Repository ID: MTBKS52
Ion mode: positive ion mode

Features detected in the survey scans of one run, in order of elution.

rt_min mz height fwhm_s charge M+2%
7.48 102.036 5.6e0 4 - -
7.48 186.954 5.1e1 13 - -
7.48 474.100 7.1e0 3 - -
7.50 112.017 3.3e1 7 - -
7.51 156.968 1.2e1 5 - -
7.51 193.124 5.1e0 3 - -
7.51 129.042 5.1e0 4 - -
7.53 147.115 3.1e1 4 - -
7.53 324.062 8.3e0 4 - -
7.53 112.524 5.1e0 5 - -
7.53 147.119 2.8e1 4 - -
7.53 112.518 5.1e0 9 - -
7.54 279.082 7.1e0 4 - -
7.54 208.940 5.1e0 6 - -
7.55 111.988 1.8e1 6 - -
7.55 283.057 1.8e1 5 - -
7.56 241.877 1.0e1 3 - -
7.57 376.283 3.8e1 7 - -
7.57 154.998 1.4e1 3 - -
7.57 125.093 4.1e0 5 - -
7.58 296.217 3.5e1 8 - -
7.58 100.511 1.7e1 20 - -
7.59 177.123 2.3e1 8 - -
7.59 107.087 7.9e0 4 - -
7.59 354.208 5.2e1 5 - -
7.59 278.206 2.6e1 7 - -
7.59 114.971 1.4e1 4 - -
7.59 135.118 1.0e1 5 - -
7.60 385.139 4.6e1 5 - -
7.60 507.333 1.5e1 5 - -
7.60 389.135 1.3e1 8 - -
7.60 613.254 1.3e1 4 - -
7.60 297.222 1.1e1 6 - -
7.60 253.060 9.1e0 3 - -
7.60 685.373 7.1e0 5 - -
7.61 149.134 5.2e1 5 - -
7.61 366.131 4.9e1 6 - -
7.61 387.147 4.1e1 8 - -
7.61 154.985 2.1e1 4 - -
7.61 384.155 7.1e0 2 - -
